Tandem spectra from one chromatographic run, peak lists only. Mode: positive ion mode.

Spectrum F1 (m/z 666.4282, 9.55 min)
300.3262 36
383.1405 126
439.2016 453
440.2086 119
441.2218 32
495.2668 999
496.2666 422
497.2686 32
551.3278 487
552.3297 186
553.3270 45
607.3945 197
608.3946 86
609.4012 36
622.0242 47
629.3721 452
664.7251 43

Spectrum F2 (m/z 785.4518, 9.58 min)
118.9734 6
130.0673 7
141.0580 5
149.1306 9
151.1138 6
154.0836 6
155.0883 5
179.1416 9
184.0760 41
185.0717 10
201.1505 5
275.2006 6
302.1932 7
317.2034 6
338.2724 6
351.2313 5
455.1963 6
509.3345 6
535.3033 5
785.4512 999

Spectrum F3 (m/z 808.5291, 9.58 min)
175.1124 89
201.0931 70
216.1504 99
219.1752 121
231.1749 74
289.1765 57
305.1890 66
317.2100 49
445.2090 71
507.1896 80
511.3545 126
553.4013 52
563.2547 227
564.2614 75
568.4046 66
568.4481 53
569.4370 53
619.3159 397
620.3124 69
647.3862 70
675.3888 579
676.3801 189
677.3904 46
707.4067 285
708.4116 155
731.4418 999
732.4422 420
733.4499 120
763.4680 249
764.4777 149
772.5809 244
773.5769 236
774.5825 111
775.5878 61
805.5785 87
806.5861 101

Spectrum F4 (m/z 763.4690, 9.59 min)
149.0472 81
175.1118 229
189.1596 124
201.0897 129
202.0928 92
229.1582 105
231.1748 355
233.1163 161
261.1846 83
375.0941 137
430.2235 154
451.1237 208
479.1982 99
487.2149 123
507.1854 265
508.1937 123
508.2331 94
535.2661 91
563.2523 888
564.2591 351
591.3358 91
619.3245 676
620.2366 94
620.3257 380
621.3307 78
648.3972 100
651.3488 197
652.3425 87
675.3861 767
676.3915 251
677.3707 112
707.4216 194
731.4461 999
732.4509 528
733.4523 162
763.4797 202

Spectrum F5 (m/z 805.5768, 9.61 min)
124.0880 65
216.1468 86
217.1601 43
219.1768 275
220.1775 46
231.1744 52
293.1884 56
305.1898 101
306.1943 79
455.2958 52
456.2878 44
509.3347 65
510.3416 78
511.3562 354
512.3639 205
527.3438 51
553.3994 169
554.4061 126
555.4186 64
566.4109 63
567.4158 80
568.4290 213
569.4330 129
619.3266 50
675.3785 109
680.4476 44
715.5070 144
730.5225 45
731.4449 108
732.4507 43
757.5679 77
772.4746 48
772.5789 999
773.5843 479
774.5851 174
805.5865 187

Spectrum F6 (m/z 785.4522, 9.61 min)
107.0477 100
110.0799 60
122.0814 59
155.1048 69
184.0771 54
191.1462 67
208.0003 90
241.1531 57
277.2147 99
295.2352 58
307.1129 53
491.3553 56
563.2239 94
565.2217 61
675.2851 53
785.4532 999

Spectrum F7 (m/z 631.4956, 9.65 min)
362.1875 41
418.2497 239
419.2531 62
474.3118 999
475.3147 292
476.3170 42
530.3745 662
531.3773 235
532.3821 38
586.4377 401
587.4410 172
588.4429 32

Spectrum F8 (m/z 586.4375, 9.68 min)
362.1863 176
363.1891 37
418.2501 498
419.2534 117
474.3107 999
475.3160 300
476.3181 52
530.3746 290
531.3775 108
586.4387 70

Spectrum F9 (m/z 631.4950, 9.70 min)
95.0908 38
109.1034 37
176.1604 31
282.1577 44
325.2082 38
362.1845 34
418.2554 171
419.2643 52
474.3147 999
475.3185 334
476.3159 65
530.3758 679
531.3804 301
586.4434 456
587.4462 109
588.4401 54
589.4503 42
593.4067 38
629.5710 40

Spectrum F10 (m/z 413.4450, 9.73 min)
95.0834 56
97.1065 54
111.0620 51
116.1140 55
121.0650 52
135.1203 46
148.1200 42
151.1548 63
185.1333 70
198.1496 51
203.1399 58
239.2490 42
241.1942 42
251.0583 45
258.2748 80
282.3132 72
283.3291 52
295.2979 78
300.3283 75
308.3216 82
311.3470 54
342.3600 48
354.2140 59
368.3880 999
369.1337 45
369.3924 292
370.4100 86
394.4386 213
396.4515 42
410.4703 242
411.3795 41
411.4771 149

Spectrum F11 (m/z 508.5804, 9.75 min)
210.1485 6
256.2989 24
267.2638 9
276.2680 7
282.2799 5
282.3180 6
283.2800 7
284.3334 23
285.3331 10
300.3210 6
338.3789 14
340.3937 10
341.2638 5
356.3874 94
357.3943 8
463.3969 6
490.5381 6
506.5634 5
508.5792 999

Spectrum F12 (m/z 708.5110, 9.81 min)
101.0701 46
116.0718 49
203.0784 47
293.1226 45
300.3268 64
301.3315 118
307.1106 241
329.1300 50
349.2232 44
363.1713 380
364.1766 138
381.1858 45
383.1395 82
419.2309 500
420.2237 70
439.2019 430
440.2071 151
442.2321 43
475.2936 81
476.2991 56
495.2698 775
496.2604 289
497.2818 55
523.4661 53
551.3300 999
552.3323 430
553.3286 59
554.3285 66
607.3239 63
607.3868 405
608.3973 361
609.4023 72
663.4538 187
664.4591 95
705.5716 44
706.6061 52

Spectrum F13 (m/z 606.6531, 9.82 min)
133.1035 36
161.0951 27
163.1101 45
177.0918 39
191.1060 40
195.1011 36
207.1181 33
243.2164 36
266.2886 44
267.2661 177
275.1667 30
282.2875 32
283.3130 32
284.3542 40
293.1907 30
296.3305 71
298.3144 34
312.2957 34
322.2732 86
323.2858 39
323.3307 72
324.3600 44
326.3795 44
328.3533 42
338.3770 43
340.3942 97
352.3936 35
356.3847 41
479.2668 164
480.2757 28
495.2649 31
497.4764 32
590.6251 41
590.6686 48
604.6446 51
606.6523 999

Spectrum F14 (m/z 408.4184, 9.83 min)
97.1056 36
100.0781 325
101.0799 34
102.0988 73
107.0883 35
115.0744 43
137.0898 38
138.1381 34
154.1291 38
222.2377 33
223.1295 33
237.1835 29
257.2264 36
265.2834 36
283.2351 30
284.3268 41
285.3309 32
291.1565 37
299.2865 29
300.3256 31
317.1728 30
342.3875 38
352.4114 54
366.4022 65
368.3869 57
376.3893 39
378.3914 36
390.4034 38
392.4038 52
408.4174 999

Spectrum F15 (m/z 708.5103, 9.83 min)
95.0903 36
138.1301 50
156.0654 51
189.1728 34
202.1300 50
205.1169 43
207.1364 41
256.1535 41
266.1303 34
269.1595 53
284.3385 36
300.3231 98
347.1828 48
349.2882 38
363.1701 77
364.1651 52
368.3341 39
377.3187 34
383.1341 125
384.1467 58
419.2263 39
439.2007 291
440.2066 165
441.2149 68
475.2947 45
495.2642 865
496.2702 189
497.2670 85
505.4777 39
551.3292 999
552.3309 270
553.3372 131
607.3950 412
608.3962 268
663.4542 199
664.4578 66

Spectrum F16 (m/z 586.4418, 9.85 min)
95.0471 74
129.1481 123
130.1358 71
130.1590 999
131.1582 159
146.1101 88
147.0832 79
208.2029 103
257.1547 110
258.1571 78
266.2649 75
289.0978 109
306.1388 79
307.2839 90
317.2982 74
324.2141 238
345.1592 438
346.1868 101
380.2689 479
401.2333 170
453.3006 109
474.3100 179
511.3716 684
512.3763 246
530.3728 716
531.3774 219
532.3750 90
541.4403 83
542.4736 80
543.3510 71
545.3812 89
558.0089 67
583.4821 132
584.4673 90
584.5110 75
586.4373 847

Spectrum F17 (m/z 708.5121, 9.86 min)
95.0838 39
138.1315 39
246.2312 40
259.1618 35
282.3160 56
289.1501 46
300.3136 51
300.3545 38
301.3349 38
307.1263 35
326.2228 42
327.0838 53
377.3336 36
383.1433 146
393.3023 40
437.2136 31
439.2023 685
439.3640 31
440.2049 244
441.1938 73
495.2652 811
496.2692 407
551.2445 42
551.3281 999
552.3359 416
553.3231 148
607.3911 805
608.3849 258
609.3869 51
609.4232 57
663.4545 179
664.4573 189
706.6181 42

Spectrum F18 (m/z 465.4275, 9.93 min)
149.1382 15
157.0159 18
175.1452 25
195.0770 15
210.1526 18
214.2484 15
223.0979 14
226.0536 17
259.1158 16
282.3191 16
326.3807 15
338.3754 129
339.3761 32
340.3942 18
356.3937 39
394.4017 15
463.3040 21
463.3919 29
465.4259 999

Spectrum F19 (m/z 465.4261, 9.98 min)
97.0812 20
107.0786 20
121.0877 19
123.1193 25
137.0595 20
145.1042 19
151.1422 16
161.1007 18
167.1495 26
182.1260 18
183.1636 17
189.1605 31
214.2521 24
225.0422 32
259.1271 24
282.3170 17
295.2083 17
297.2366 27
318.3191 25
331.3341 18
338.3831 35
347.2908 18
356.3872 33
463.2031 17
463.3984 17
465.4266 999

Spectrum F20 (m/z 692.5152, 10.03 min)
385.2272 30
479.2683 136
481.2458 88
482.2500 46
495.2611 36
535.3340 999
536.3399 375
537.3096 155
538.3090 54
551.3370 31
591.3934 542
592.4000 405
593.3924 113
594.3780 82
647.4609 292
648.4642 244
649.4546 87

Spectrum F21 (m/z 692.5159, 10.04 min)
118.0863 45
120.0837 43
195.1266 43
211.1259 52
239.2359 53
305.7173 46
307.0908 46
328.3627 49
340.3148 54
373.1586 41
425.1728 60
479.2744 183
480.2666 79
481.1942 53
481.2509 819
482.2603 145
495.2678 95
496.1939 55
496.2651 91
535.3370 999
536.3445 145
537.3141 761
538.3118 154
591.3972 493
592.4017 291
593.3717 494
594.3818 168
595.3861 48
597.4885 46
647.4644 171
648.4573 104
649.3816 49
649.4396 203
650.4391 143
672.7384 43
690.7521 43

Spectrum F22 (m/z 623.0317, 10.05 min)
125.9917 52
227.9860 50
232.9245 62
247.9971 48
274.9287 45
284.2898 72
287.9495 53
289.9339 53
290.9275 72
291.9435 59
292.9211 63
300.3240 133
329.9545 103
331.9505 118
333.9544 80
349.9633 60
351.9582 89
354.9311 48
393.9707 347
411.9864 52
413.9775 125
414.9668 55
415.9723 175
416.9670 56
455.9901 173
456.9926 65
457.9843 51
475.9980 187
477.9885 523
478.9771 69
540.0031 999
541.0078 76
558.0131 219
602.0344 86
620.7057 448
623.0360 897

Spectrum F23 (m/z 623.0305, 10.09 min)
125.9934 67
206.9650 73
208.9667 56
248.9771 47
266.9320 42
268.9980 63
289.9395 92
298.3254 50
300.3273 154
301.3354 43
309.9555 51
329.9483 42
331.9478 102
333.9542 50
351.9587 109
353.9535 127
373.9585 112
393.9661 165
394.9825 41
395.9630 114
413.9708 131
415.9727 150
455.9367 45
455.9845 145
457.9848 65
475.9827 94
476.9983 62
477.9857 380
540.0049 946
541.0017 135
541.0413 45
558.0162 319
620.6343 66
620.7059 645
621.4214 63
623.0280 999

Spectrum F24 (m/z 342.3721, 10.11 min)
123.1211 63
142.1664 53
183.0655 54
232.0662 60
248.1093 56
340.3914 999

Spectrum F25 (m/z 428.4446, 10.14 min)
102.0928 31
110.0636 37
112.1164 37
130.1171 35
199.1743 36
205.1550 31
208.1404 30
267.2668 39
282.3154 42
283.3077 60
299.1623 38
300.3243 999
301.3296 216
302.3325 35
323.3293 104
336.3643 34
338.3744 45
339.3750 39
352.3528 59
354.3795 96
370.3605 45
408.4502 32
425.4854 87
426.3868 55
426.4321 47

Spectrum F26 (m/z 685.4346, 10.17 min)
685.4346 999

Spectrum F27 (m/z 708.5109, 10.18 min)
439.2021 171
440.2069 42
495.2655 912
496.2687 264
497.2707 52
551.3279 999
552.3317 343
553.3358 74
607.3910 799
608.3945 329
609.3954 70
663.4534 459
664.4560 214
665.4584 50

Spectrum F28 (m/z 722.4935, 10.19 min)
439.2021 102
495.2646 466
496.2704 127
497.2694 30
551.3281 487
552.3299 138
607.3898 309
608.3940 121
663.4516 169
664.4542 74
685.4347 999
686.4395 54

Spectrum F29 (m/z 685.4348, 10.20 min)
685.4343 999

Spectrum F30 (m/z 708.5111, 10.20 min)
439.2007 175
440.2043 71
495.2646 999
496.2657 308
497.2739 41
551.3267 884
552.3307 432
553.3369 46
607.3903 789
608.3926 315
609.3991 62
663.4536 409
664.4564 150
665.4611 47

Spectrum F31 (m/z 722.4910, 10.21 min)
383.1353 35
439.2034 110
495.2623 424
496.2675 161
497.2746 39
551.3252 470
552.3289 147
607.3886 334
608.3984 147
663.4610 128
664.4503 93
685.4349 999
686.4393 32

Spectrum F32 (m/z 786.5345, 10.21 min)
123.0915 181
124.0886 999
125.0842 119
127.0893 39
439.2051 45
495.2635 311
496.2649 103
497.2793 39
551.3265 248
552.3221 129
607.3903 235
608.3345 33
608.3947 146
663.4555 139
664.4569 91
665.4724 38

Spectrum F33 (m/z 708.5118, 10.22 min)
383.1369 35
439.2030 143
440.2103 61
495.2644 999
496.2706 271
497.2671 52
551.3290 840
552.3301 273
553.3298 42
607.3923 707
608.3982 213
609.3928 69
663.4539 411
664.4596 194
665.4692 52

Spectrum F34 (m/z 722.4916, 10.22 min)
439.2011 108
440.2077 39
495.2650 468
496.2639 122
551.3289 438
552.3331 164
607.3908 398
608.3922 149
663.4550 180
664.4604 81
685.4351 999
686.4396 64

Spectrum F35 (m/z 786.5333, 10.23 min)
123.0948 125
124.0882 999
125.0868 187
439.2008 44
495.2658 230
496.2624 57
551.3289 342
552.3318 135
607.3892 278
608.3928 142
609.3964 38
663.4528 187
664.4620 73

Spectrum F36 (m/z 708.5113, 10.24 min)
439.2024 162
440.2072 41
495.2649 907
496.2691 244
497.2719 43
551.3281 999
552.3313 347
553.3338 67
607.3901 851
608.3935 325
609.3987 89
663.4528 510
664.4568 213
665.4614 44

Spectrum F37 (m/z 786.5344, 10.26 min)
123.0915 56
124.0885 999
125.0845 118
495.2635 165
551.3283 160
552.3320 80
607.3909 159
608.3979 60
663.4500 94
664.4600 45

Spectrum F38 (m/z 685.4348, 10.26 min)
685.4355 999

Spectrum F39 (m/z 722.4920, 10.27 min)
439.2013 73
495.2642 320
496.2680 106
551.3271 355
552.3329 136
553.3352 31
607.3900 284
608.3940 107
663.4554 138
664.4582 45
685.4339 999
686.4361 64

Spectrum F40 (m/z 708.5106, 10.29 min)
383.1422 32
439.2029 167
440.2036 58
495.2642 999
496.2679 316
497.2711 56
551.3276 962
552.3310 352
553.3361 68
607.3911 754
608.3941 328
609.3990 60
663.4525 386
664.4564 185
665.4594 41

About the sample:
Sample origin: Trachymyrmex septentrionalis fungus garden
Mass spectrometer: maXis
Study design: Fungus garden of the leafcutter-like ant Trachymyrmex septentrionalis was deconstructed into fungus garden samples, corn flour substrate, ant trash and ants. Extracts were profiled by LC-MS/MS to map the chemistry of each component.
Run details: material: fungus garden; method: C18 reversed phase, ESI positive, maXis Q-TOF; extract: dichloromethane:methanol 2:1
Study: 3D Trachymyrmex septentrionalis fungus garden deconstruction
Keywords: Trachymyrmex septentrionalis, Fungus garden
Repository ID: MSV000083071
